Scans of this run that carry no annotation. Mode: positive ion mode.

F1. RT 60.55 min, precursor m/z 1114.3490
```text
281.0973 -- 30,
282.0496 -- 15,
341.1140 -- 13,
342.2073 -- 18,
355.1106 -- 66,
356.1269 -- 35,
371.2108 -- 16,
429.1859 -- 65,
430.1479 -- 19,
445.1405 -- 21,
446.1312 -- 14,
503.1889 -- 58,
504.2194 -- 36,
1037.6447 -- 14,
1038.3093 -- 22,
1052.6520 -- 36,
1069.1112 -- 15,
1069.8401 -- 100
```

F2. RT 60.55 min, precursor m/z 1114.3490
```text
265.0369 -- 2,
266.9957 -- 3,
281.1151 -- 13,
325.0268 -- 3,
341.0905 -- 6,
355.0558 -- 29,
371.0961 -- 10,
429.1646 -- 19,
445.2258 -- 4,
503.0496 -- 16,
577.1840 -- 4,
1037.1614 -- 12,
1051.3475 -- 7,
1053.9966 -- 3,
1067.8195 -- 5,
1068.7468 -- 100,
1069.7349 -- 20,
1096.0999 -- 2
```

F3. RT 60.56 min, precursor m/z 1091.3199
```text
99.9958 -- 87,
107.0708 -- 95,
185.8256 -- 100,
218.1160 -- 83,
264.2691 -- 80,
336.7243 -- 79,
362.0083 -- 78,
379.0995 -- 70,
425.2230 -- 77,
479.4767 -- 83,
508.1629 -- 80,
580.2918 -- 73,
746.3533 -- 90,
762.7172 -- 75,
789.8342 -- 87,
834.3640 -- 73,
966.7665 -- 81,
1035.2894 -- 71
```

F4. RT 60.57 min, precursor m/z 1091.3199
```text
281.0488 -- 9,
356.1370 -- 16,
357.1080 -- 19,
430.1357 -- 9,
431.1590 -- 10,
433.2097 -- 8,
505.1316 -- 11,
506.1571 -- 10,
1042.1112 -- 100,
1056.2411 -- 34,
1068.7877 -- 8,
1072.8872 -- 10
```

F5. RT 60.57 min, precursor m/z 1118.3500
```text
281.0165 -- 65,
282.1077 -- 53,
283.0610 -- 70,
355.0453 -- 37,
356.0911 -- 97,
357.0120 -- 81,
430.1531 -- 43,
431.1683 -- 52,
432.2545 -- 42,
504.0750 -- 71,
505.2150 -- 40,
614.7542 -- 32,
632.7222 -- 52,
835.7511 -- 48,
956.7214 -- 33,
1041.4320 -- 100,
1055.3700 -- 52,
1100.0704 -- 36
```

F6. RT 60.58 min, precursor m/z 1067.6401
```text
731.2664 -- 2,
787.3267 -- 20,
843.3901 -- 91,
844.3911 -- 2,
899.4523 -- 100,
900.4570 -- 1,
955.5145 -- 93,
956.4987 -- 2,
1011.5759 -- 16
```

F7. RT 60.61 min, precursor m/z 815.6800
```text
184.0517 -- 100,
185.0535 -- 18,
186.0613 -- 3,
630.6433 -- 1,
755.5486 -- 2,
756.7640 -- 1,
757.6100 -- 1,
771.6793 -- 1,
796.7687 -- 11,
797.7689 -- 12,
815.6893 -- 2
```

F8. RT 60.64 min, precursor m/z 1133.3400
```text
279.3272 -- 24,
358.3464 -- 37,
469.4993 -- 26,
605.7002 -- 28,
628.6824 -- 22,
782.6925 -- 28,
835.7366 -- 58,
837.8867 -- 23,
863.8007 -- 23,
904.9913 -- 25,
992.6802 -- 24,
996.8865 -- 26,
1047.9786 -- 28,
1052.4092 -- 40,
1073.0820 -- 30,
1077.5167 -- 27,
1115.0183 -- 49,
1116.0927 -- 100
```

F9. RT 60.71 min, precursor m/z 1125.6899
```text
520.3676 -- 12,
816.2040 -- 12,
835.9595 -- 17,
836.8496 -- 39,
837.8494 -- 31,
895.6011 -- 12,
899.5975 -- 14,
1011.8237 -- 17,
1040.6589 -- 18,
1067.7523 -- 100,
1069.6925 -- 11,
1080.1986 -- 12,
1089.9066 -- 13,
1095.3937 -- 16,
1102.8296 -- 15,
1107.3374 -- 34,
1108.1094 -- 58,
1108.9666 -- 15
```

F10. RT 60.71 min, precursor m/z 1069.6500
```text
733.2781 -- 1,
787.3267 -- 2,
788.3305 -- 10,
789.3331 -- 12,
843.3913 -- 6,
844.3929 -- 42,
845.3962 -- 73,
899.4489 -- 3,
900.4553 -- 38,
901.4586 -- 91,
955.5253 -- 2,
956.5178 -- 26,
957.5215 -- 100,
1012.5836 -- 2,
1013.5837 -- 19,
1069.6393 -- 1
```

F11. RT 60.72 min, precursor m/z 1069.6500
```text
956.6797 -- 5,
957.6353 -- 15,
1012.7804 -- 17,
1013.6875 -- 100,
1014.7097 -- 3
```

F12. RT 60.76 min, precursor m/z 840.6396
```text
184.0463 -- 47,
185.0219 -- 2,
630.7454 -- 1,
654.7441 -- 2,
655.6483 -- 100,
656.6460 -- 3,
742.7213 -- 1,
763.5973 -- 1,
779.7061 -- 3,
780.6743 -- 17,
781.6470 -- 6,
782.6896 -- 3,
793.7015 -- 3,
810.5040 -- 1,
811.3296 -- 1,
821.8912 -- 1,
822.8710 -- 2,
823.6030 -- 1
```

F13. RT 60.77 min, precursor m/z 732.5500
```text
184.0284 -- 100,
184.7886 -- 2,
340.3421 -- 2,
364.2420 -- 4,
365.2829 -- 7,
366.2698 -- 4,
368.3871 -- 2,
392.3390 -- 7,
393.2972 -- 12,
394.3148 -- 6,
591.6077 -- 71,
592.2907 -- 4,
675.1268 -- 3,
676.2592 -- 32,
677.2749 -- 7,
713.7858 -- 2,
714.6733 -- 8,
715.7164 -- 2
```

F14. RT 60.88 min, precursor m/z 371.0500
```text
116.9677 -- 15,
118.9833 -- 2,
159.0144 -- 3,
161.0300 -- 2,
192.8967 -- 2,
195.0352 -- 100,
252.9538 -- 2,
268.9490 -- 9,
285.0085 -- 3,
295.0007 -- 2,
310.9960 -- 10,
329.0065 -- 11,
353.0428 -- 4,
355.0685 -- 3,
371.0534 -- 6
```

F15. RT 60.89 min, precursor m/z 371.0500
```text
111.0593 -- 2,
128.9930 -- 9,
147.0418 -- 7,
195.0622 -- 19,
237.1316 -- 2,
241.1189 -- 8,
259.1799 -- 24,
268.7814 -- 5,
295.0004 -- 8,
311.0775 -- 7,
313.1006 -- 2,
325.1307 -- 6,
326.2444 -- 2,
329.0373 -- 85,
353.1948 -- 22,
354.3412 -- 4,
355.1148 -- 100,
356.1358 -- 3
```

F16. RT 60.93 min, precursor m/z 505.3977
```text
137.1176 -- 7,
179.1126 -- 6,
281.0615 -- 9,
282.0981 -- 11,
282.9788 -- 17,
389.4185 -- 8,
417.1750 -- 16,
429.4598 -- 7,
445.4410 -- 21,
447.3992 -- 16,
455.5519 -- 6,
460.3260 -- 44,
469.5608 -- 8,
477.4708 -- 8,
486.7959 -- 9,
487.4432 -- 100,
488.2927 -- 40,
496.5955 -- 10
```

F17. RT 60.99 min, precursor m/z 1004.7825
```text
437.3016 -- 31,
625.6851 -- 39,
723.6609 -- 18,
726.4857 -- 21,
742.7760 -- 18,
810.6237 -- 30,
835.8040 -- 41,
836.8113 -- 18,
905.6915 -- 18,
917.5015 -- 29,
923.9390 -- 21,
941.9514 -- 19,
946.8368 -- 22,
960.8077 -- 29,
970.1301 -- 23,
972.8563 -- 24,
986.8406 -- 100,
988.0315 -- 24
```

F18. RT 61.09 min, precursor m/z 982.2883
```text
281.0960 -- 3,
341.1757 -- 6,
355.1528 -- 11,
371.1113 -- 9,
429.1875 -- 7,
431.2592 -- 6,
445.2311 -- 8,
503.1830 -- 3,
505.2177 -- 5,
776.9578 -- 4,
777.7266 -- 4,
784.6831 -- 5,
835.6812 -- 63,
836.7333 -- 100,
922.7311 -- 4,
923.7504 -- 7,
963.8937 -- 9,
964.9348 -- 10
```

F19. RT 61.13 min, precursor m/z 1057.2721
```text
267.0428 -- 33,
280.9995 -- 36,
341.0385 -- 45,
343.0001 -- 21,
355.0864 -- 100,
356.1097 -- 43,
357.1065 -- 35,
371.0740 -- 68,
372.1567 -- 35,
373.0652 -- 46,
429.0685 -- 59,
430.1533 -- 31,
431.0962 -- 26,
445.1614 -- 62,
446.1479 -- 39,
447.1012 -- 49,
463.1802 -- 34,
1040.0646 -- 28
```

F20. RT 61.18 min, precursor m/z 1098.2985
```text
490.2718 -- 15,
773.6428 -- 13,
788.3064 -- 13,
835.7955 -- 44,
836.8777 -- 18,
837.8442 -- 20,
927.9834 -- 15,
936.3107 -- 22,
1007.8821 -- 17,
1011.7969 -- 14,
1026.5942 -- 19,
1038.9399 -- 18,
1039.9840 -- 21,
1052.7250 -- 14,
1053.8981 -- 12,
1064.9362 -- 13,
1081.0615 -- 100,
1082.1404 -- 51
```

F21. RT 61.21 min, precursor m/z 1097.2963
```text
429.4457 -- 31,
651.1416 -- 51,
732.7717 -- 25,
750.7643 -- 25,
758.1399 -- 47,
813.7732 -- 30,
824.7073 -- 23,
835.7648 -- 34,
836.5317 -- 33,
867.9661 -- 25,
914.2200 -- 26,
973.9673 -- 50,
997.9583 -- 46,
1038.1312 -- 33,
1040.0564 -- 23,
1067.6584 -- 34,
1079.1642 -- 87,
1080.0244 -- 100
```

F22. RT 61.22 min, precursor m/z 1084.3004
```text
281.0845 -- 41,
341.0720 -- 32,
355.1353 -- 47,
371.1650 -- 100,
372.2032 -- 54,
429.1980 -- 32,
430.1465 -- 39,
445.1571 -- 35,
446.2533 -- 48,
504.0832 -- 23,
519.1798 -- 37,
811.0381 -- 24,
930.7275 -- 21,
935.1959 -- 21,
1022.0488 -- 26,
1026.1580 -- 26,
1027.1115 -- 26,
1068.0754 -- 37
```

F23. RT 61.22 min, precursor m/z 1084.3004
```text
251.0243 -- 11,
267.0097 -- 22,
281.0561 -- 14,
324.9806 -- 11,
341.0327 -- 27,
355.1596 -- 60,
371.0484 -- 100,
429.1394 -- 65,
445.2079 -- 44,
503.1357 -- 13,
519.1221 -- 15,
809.5188 -- 14,
835.7119 -- 36,
971.7445 -- 17,
999.4772 -- 20,
1024.5448 -- 13,
1066.0829 -- 46,
1066.9359 -- 12
```

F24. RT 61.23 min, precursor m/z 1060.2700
```text
268.9670 -- 32,
281.0051 -- 42,
340.9846 -- 37,
343.0764 -- 42,
355.0580 -- 79,
356.1609 -- 47,
357.0718 -- 100,
358.1456 -- 35,
371.1514 -- 80,
373.1214 -- 97,
374.1453 -- 35,
431.1352 -- 58,
433.4104 -- 33,
445.1015 -- 75,
446.1907 -- 44,
447.0750 -- 92,
461.3434 -- 51,
1042.0138 -- 51
```

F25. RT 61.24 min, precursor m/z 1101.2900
```text
371.3512 -- 12,
494.3218 -- 9,
775.7098 -- 11,
831.8601 -- 8,
889.8611 -- 10,
891.8076 -- 9,
982.8541 -- 9,
1000.6454 -- 8,
1020.0756 -- 8,
1028.1946 -- 13,
1048.2672 -- 8,
1059.8073 -- 12,
1067.9115 -- 31,
1079.1019 -- 100,
1083.0292 -- 19,
1084.0378 -- 38,
1089.8547 -- 14,
1090.9832 -- 11
```

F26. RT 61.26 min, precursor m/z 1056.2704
```text
249.0976 -- 6,
251.0064 -- 12,
266.9811 -- 28,
268.9814 -- 4,
280.9935 -- 32,
285.2159 -- 4,
325.0056 -- 13,
327.0118 -- 4,
340.9857 -- 55,
355.0406 -- 100,
371.0691 -- 93,
415.2106 -- 4,
429.1436 -- 55,
445.0817 -- 77,
503.2337 -- 14,
519.0909 -- 15,
577.0424 -- 3,
1037.9563 -- 6
```

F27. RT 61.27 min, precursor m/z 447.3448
```text
85.1174 -- 16,
99.0598 -- 14,
141.0294 -- 69,
148.9445 -- 6,
167.1424 -- 1,
287.2593 -- 1,
289.0672 -- 100,
289.8712 -- 1,
307.1571 -- 36,
429.3414 -- 2,
431.1764 -- 4
```

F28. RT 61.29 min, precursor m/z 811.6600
```text
184.0209 -- 13,
626.9306 -- 1,
627.6529 -- 6,
628.6337 -- 4,
630.6649 -- 2,
631.6944 -- 2,
649.7036 -- 1,
670.6824 -- 1,
750.7207 -- 6,
751.6678 -- 100,
752.5806 -- 49,
753.2815 -- 3,
793.7213 -- 3
```

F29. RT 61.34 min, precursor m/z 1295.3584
```text
265.0146 -- 10,
281.0658 -- 8,
341.0796 -- 14,
355.1166 -- 7,
356.2375 -- 9,
429.1567 -- 15,
519.0503 -- 6,
652.7362 -- 8,
729.6729 -- 8,
772.5610 -- 6,
1003.1069 -- 9,
1128.8158 -- 7,
1219.8312 -- 14,
1240.9126 -- 6,
1246.8745 -- 7,
1260.1049 -- 21,
1261.4000 -- 100,
1278.9977 -- 13
```

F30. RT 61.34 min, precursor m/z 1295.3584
```text
281.1090 -- 15,
307.1968 -- 11,
325.2036 -- 9,
342.1123 -- 10,
351.7960 -- 15,
429.2650 -- 21,
430.1253 -- 15,
430.8983 -- 8,
628.5460 -- 14,
776.1512 -- 11,
800.4985 -- 14,
835.8884 -- 11,
1052.0667 -- 10,
1210.6490 -- 9,
1259.7938 -- 63,
1260.4365 -- 100,
1262.2899 -- 10,
1277.2744 -- 19
```

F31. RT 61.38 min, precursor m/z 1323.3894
```text
295.0943 -- 10,
326.0698 -- 20,
341.0226 -- 23,
355.1792 -- 100,
356.0225 -- 68,
357.1397 -- 24,
371.2732 -- 31,
372.2216 -- 31,
429.0799 -- 77,
430.1522 -- 17,
431.2080 -- 23,
504.1478 -- 30,
505.1429 -- 24,
1021.7887 -- 13,
1244.8870 -- 14,
1259.9819 -- 25,
1260.9700 -- 27,
1261.5735 -- 38
```

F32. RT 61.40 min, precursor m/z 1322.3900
```text
281.1178 -- 19,
325.1074 -- 7,
341.0973 -- 26,
355.1176 -- 100,
371.1580 -- 16,
429.2080 -- 76,
445.1946 -- 21,
503.1062 -- 55,
519.5569 -- 8,
577.3052 -- 15,
651.3107 -- 9,
799.4175 -- 8,
1034.9574 -- 15,
1108.1626 -- 7,
1149.8759 -- 8,
1258.8438 -- 61,
1259.4927 -- 24,
1304.1324 -- 6
```

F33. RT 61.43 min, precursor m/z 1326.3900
```text
283.1002 -- 9,
355.1000 -- 30,
356.1383 -- 16,
357.0541 -- 33,
429.1684 -- 16,
430.1747 -- 17,
431.1551 -- 14,
446.1694 -- 16,
447.1454 -- 23,
448.1917 -- 9,
504.1515 -- 17,
506.1944 -- 12,
577.3124 -- 9,
1123.0006 -- 10,
1250.9886 -- 8,
1262.3302 -- 22,
1263.2079 -- 100,
1308.7350 -- 9
```

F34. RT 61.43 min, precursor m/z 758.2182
```text
147.0649 -- 4,
149.0443 -- 72,
167.0547 -- 17,
184.0724 -- 42,
221.0834 -- 40,
225.0419 -- 35,
239.0939 -- 21,
281.0501 -- 70,
285.0085 -- 18,
299.0606 -- 100,
326.9644 -- 6,
341.0166 -- 44,
344.9749 -- 25,
355.0685 -- 38,
359.0273 -- 72,
415.0352 -- 45,
429.0873 -- 10,
475.0015 -- 5
```

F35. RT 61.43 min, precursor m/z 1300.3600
```text
91.9588 -- 29,
121.0170 -- 34,
192.0678 -- 33,
205.0773 -- 31,
287.9700 -- 36,
295.7969 -- 30,
327.3527 -- 28,
400.7973 -- 31,
544.9798 -- 31,
550.1069 -- 28,
685.6674 -- 31,
888.8983 -- 28,
965.3692 -- 33,
1101.1182 -- 33,
1146.8934 -- 32,
1213.9592 -- 38,
1285.2867 -- 31,
1297.4521 -- 100
```

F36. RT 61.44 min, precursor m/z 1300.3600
```text
1265.2113 -- 100
```

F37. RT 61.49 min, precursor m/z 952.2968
```text
236.9693 -- 15,
311.0865 -- 3,
355.1325 -- 1,
371.0313 -- 1,
385.0811 -- 1,
607.1631 -- 3,
681.1434 -- 6,
901.5392 -- 1,
902.6599 -- 10,
903.2755 -- 100,
904.2024 -- 1
```

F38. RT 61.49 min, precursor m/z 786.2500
```text
184.0443 -- 100,
185.0775 -- 6,
281.1012 -- 6,
429.2454 -- 3,
503.2258 -- 9,
578.4510 -- 3,
600.5215 -- 2,
601.6052 -- 5,
602.6356 -- 10,
603.7484 -- 3,
644.7162 -- 22,
645.7378 -- 5,
661.7318 -- 2,
666.9656 -- 3,
726.5398 -- 82,
727.5724 -- 19,
767.7919 -- 16,
768.7423 -- 7
```

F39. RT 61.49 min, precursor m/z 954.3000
```text
138.9910 -- 4,
154.0568 -- 5,
171.8544 -- 5,
237.0781 -- 100,
238.0781 -- 11,
239.0745 -- 11,
283.6891 -- 5,
314.0359 -- 5,
346.0550 -- 6,
388.9819 -- 5,
396.2738 -- 5,
447.8376 -- 4,
456.0730 -- 4,
458.0744 -- 5,
464.8139 -- 4,
543.7597 -- 4,
580.4785 -- 5,
805.3400 -- 5
```

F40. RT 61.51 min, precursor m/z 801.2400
```text
183.9948 -- 100,
184.9733 -- 12,
186.1397 -- 3,
616.5636 -- 2,
619.5977 -- 4,
638.7855 -- 8,
639.6010 -- 2,
659.6052 -- 72,
660.7079 -- 41,
676.5531 -- 3,
677.7877 -- 3,
740.6111 -- 3,
741.6011 -- 9,
742.6649 -- 5,
757.6337 -- 7,
758.5414 -- 10,
782.7273 -- 22,
783.7300 -- 14
```

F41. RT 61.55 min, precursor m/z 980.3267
```text
281.0692 -- 48,
341.0975 -- 25,
355.1061 -- 34,
429.1428 -- 51,
503.1307 -- 59,
600.4785 -- 62,
628.3251 -- 20,
777.8008 -- 18,
835.8955 -- 38,
836.7626 -- 22,
866.8225 -- 28,
898.9724 -- 20,
903.2548 -- 100,
917.8344 -- 25,
920.4971 -- 66,
921.5320 -- 36,
961.9684 -- 84,
962.8730 -- 48
```

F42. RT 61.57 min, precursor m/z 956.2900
```text
94.0384 -- 4,
123.1605 -- 4,
178.1957 -- 4,
181.9949 -- 5,
209.8085 -- 5,
237.0778 -- 33,
238.0779 -- 11,
239.0748 -- 12,
262.0789 -- 4,
307.8326 -- 4,
451.8083 -- 5,
564.4764 -- 5,
569.0875 -- 4,
669.6175 -- 6,
843.3806 -- 13,
844.3937 -- 15,
899.4506 -- 43,
900.4542 -- 100
```

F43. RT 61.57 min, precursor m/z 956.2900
```text
237.0982 -- 7,
238.0186 -- 4,
239.0183 -- 5,
313.0657 -- 1,
609.2411 -- 2,
683.3241 -- 1,
685.2560 -- 4,
809.7341 -- 3,
810.7162 -- 5,
836.7384 -- 2,
843.6577 -- 1,
899.6027 -- 34,
900.5543 -- 34,
901.6732 -- 1,
905.3036 -- 2,
906.4094 -- 11,
907.3123 -- 100,
908.2471 -- 2
```

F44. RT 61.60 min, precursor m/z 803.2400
```text
184.0146 -- 100,
184.9496 -- 8,
371.0777 -- 3,
442.3763 -- 4,
661.7035 -- 17,
662.7244 -- 10,
679.0737 -- 6,
679.7250 -- 10,
680.5345 -- 3,
741.5597 -- 4,
743.5516 -- 3,
744.6270 -- 11,
758.8966 -- 12,
759.5688 -- 78,
760.6149 -- 35,
766.9534 -- 3,
784.8788 -- 18,
785.6941 -- 6
```

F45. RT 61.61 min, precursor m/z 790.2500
```text
184.0019 -- 100,
185.0018 -- 24,
185.9458 -- 7,
605.6946 -- 19,
649.5653 -- 3,
747.6050 -- 4,
771.6926 -- 15,
772.7362 -- 3
```

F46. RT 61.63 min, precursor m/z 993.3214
```text
623.4965 -- 22,
685.9281 -- 19,
810.8722 -- 62,
811.8560 -- 55,
815.7656 -- 22,
829.9104 -- 21,
853.7708 -- 27,
869.7626 -- 47,
906.1965 -- 41,
932.6768 -- 27,
933.6819 -- 53,
934.7119 -- 34,
935.7759 -- 47,
948.0145 -- 25,
950.1023 -- 59,
974.9094 -- 49,
975.8718 -- 100,
976.9535 -- 24
```

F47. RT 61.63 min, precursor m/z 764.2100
```text
149.0441 -- 5,
151.0407 -- 4,
184.0724 -- 100,
185.0761 -- 13,
223.0805 -- 3,
281.0500 -- 3,
283.0469 -- 5,
299.0615 -- 3,
300.0608 -- 3,
301.0573 -- 7,
302.0572 -- 4,
303.0548 -- 3,
357.0663 -- 3,
361.0245 -- 4,
362.0256 -- 3,
363.0220 -- 4,
418.0348 -- 3,
419.0294 -- 4
```

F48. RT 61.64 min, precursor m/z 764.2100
```text
184.0354 -- 100,
184.9930 -- 21,
281.0347 -- 19,
281.9991 -- 16,
283.0263 -- 57,
284.0006 -- 29,
285.0098 -- 36,
431.1720 -- 21,
432.1066 -- 16,
433.1311 -- 26,
434.1860 -- 15,
435.1330 -- 11,
505.1475 -- 20,
506.1313 -- 28,
507.1656 -- 57,
508.1425 -- 29,
509.1108 -- 29,
764.2212 -- 29
```

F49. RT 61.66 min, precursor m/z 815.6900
```text
183.9905 -- 100,
184.9719 -- 20,
186.0114 -- 5,
630.7059 -- 2,
796.7856 -- 9,
797.7444 -- 22
```

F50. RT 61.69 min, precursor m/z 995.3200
```text
472.3780 -- 15,
583.5165 -- 18,
612.5990 -- 19,
809.9133 -- 22,
810.8135 -- 17,
814.7448 -- 23,
831.9301 -- 21,
833.7812 -- 34,
836.7700 -- 15,
853.8066 -- 16,
855.8361 -- 32,
860.9922 -- 13,
866.3473 -- 13,
871.7577 -- 23,
907.9636 -- 15,
934.0819 -- 22,
976.9827 -- 61,
977.9062 -- 100
```

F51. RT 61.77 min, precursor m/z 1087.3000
```text
283.0717 -- 20,
324.9209 -- 25,
355.0211 -- 19,
356.1027 -- 32,
371.1270 -- 21,
445.2601 -- 34,
447.2115 -- 34,
562.7257 -- 21,
836.7363 -- 21,
883.2352 -- 19,
968.7518 -- 21,
1006.4340 -- 20,
1014.0305 -- 20,
1024.0284 -- 35,
1024.7140 -- 18,
1027.1410 -- 22,
1069.0790 -- 100,
1069.9614 -- 55
```

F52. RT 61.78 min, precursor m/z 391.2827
```text
113.0951 -- 34,
149.0084 -- 99,
167.0227 -- 23,
233.1622 -- 2,
261.1586 -- 20,
279.1387 -- 100,
280.0194 -- 2,
289.2321 -- 1,
317.2896 -- 1,
328.3091 -- 1,
331.2544 -- 1,
345.3537 -- 1,
346.3022 -- 1,
355.2793 -- 2,
373.3984 -- 10,
374.4133 -- 1
```

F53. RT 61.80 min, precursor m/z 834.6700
```text
446.4657 -- 3,
649.6157 -- 5,
652.6901 -- 6,
747.5756 -- 4,
774.7089 -- 9,
775.7115 -- 11,
776.6801 -- 100,
777.5033 -- 4
```

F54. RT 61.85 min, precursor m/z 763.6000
```text
184.0087 -- 100,
185.0024 -- 13,
281.0021 -- 6,
281.9824 -- 7,
283.0012 -- 12,
283.9918 -- 6,
284.9876 -- 3,
431.0669 -- 5,
432.1208 -- 6,
433.0572 -- 5,
434.0757 -- 3,
505.1149 -- 6,
506.1366 -- 14,
507.1472 -- 8,
508.1247 -- 9,
638.6869 -- 3,
664.5073 -- 8,
745.8833 -- 4
```

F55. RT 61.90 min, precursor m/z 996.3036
```text
266.9357 -- 3,
341.1658 -- 3,
356.0279 -- 5,
371.1737 -- 4,
372.0996 -- 8,
429.1187 -- 5,
445.1599 -- 4,
446.2184 -- 6,
809.7932 -- 4,
813.8074 -- 4,
814.8077 -- 3,
835.1548 -- 9,
835.7650 -- 100,
937.8773 -- 5,
938.8167 -- 3,
939.8601 -- 4,
978.9375 -- 7,
980.0011 -- 15
```

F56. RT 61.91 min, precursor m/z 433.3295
```text
85.1197 -- 35,
99.0990 -- 15,
127.0166 -- 60,
141.0317 -- 71,
148.9574 -- 17,
208.9849 -- 4,
210.9454 -- 5,
275.0434 -- 100,
289.0624 -- 100,
293.2028 -- 34,
307.1172 -- 27,
318.9115 -- 7,
320.9017 -- 44,
322.8980 -- 37,
370.2769 -- 5,
415.3621 -- 20,
416.3116 -- 9,
424.7805 -- 8
```

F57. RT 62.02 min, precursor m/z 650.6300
```text
184.1571 -- 2,
266.3196 -- 2,
341.3691 -- 2,
367.4017 -- 2,
558.6021 -- 1,
587.5797 -- 3,
592.5760 -- 2,
593.4860 -- 4,
594.4371 -- 11,
604.7275 -- 2,
605.5547 -- 13,
606.2079 -- 1,
614.6414 -- 2,
615.6620 -- 3,
630.8285 -- 1,
632.6396 -- 100,
633.5436 -- 8,
650.6333 -- 37
```

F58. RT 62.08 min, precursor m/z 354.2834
```text
103.0670 -- 100,
119.0898 -- 1,
175.0722 -- 70,
175.8070 -- 1,
267.0941 -- 2,
309.2827 -- 2,
337.2716 -- 30
```

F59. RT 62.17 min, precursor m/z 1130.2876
```text
267.0304 -- 24,
281.0711 -- 31,
282.0223 -- 26,
325.0795 -- 23,
341.0110 -- 37,
342.0513 -- 17,
355.1638 -- 100,
356.0616 -- 55,
371.1601 -- 91,
372.0944 -- 36,
429.1750 -- 55,
430.1400 -- 38,
445.1194 -- 41,
446.1443 -- 41,
1070.9469 -- 18,
1071.9891 -- 20,
1113.0730 -- 27,
1114.0905 -- 21
```

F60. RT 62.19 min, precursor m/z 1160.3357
```text
267.0945 -- 8,
281.0773 -- 15,
282.1380 -- 11,
341.0451 -- 17,
341.9969 -- 10,
355.1166 -- 51,
356.0770 -- 22,
429.0667 -- 56,
430.1523 -- 46,
445.0878 -- 10,
503.1597 -- 16,
504.2279 -- 8,
577.4780 -- 8,
1096.2306 -- 8,
1110.5154 -- 11,
1111.6021 -- 43,
1112.2756 -- 100,
1126.3312 -- 47
```

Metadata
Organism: Mus musculus
Instrument: LTQ Orbitrap Velos
Study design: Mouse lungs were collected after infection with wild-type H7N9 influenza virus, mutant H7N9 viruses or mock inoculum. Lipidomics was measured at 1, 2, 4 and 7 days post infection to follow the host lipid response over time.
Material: lung
Time: 4 days
Treatment: mock infection (PBS)
Method: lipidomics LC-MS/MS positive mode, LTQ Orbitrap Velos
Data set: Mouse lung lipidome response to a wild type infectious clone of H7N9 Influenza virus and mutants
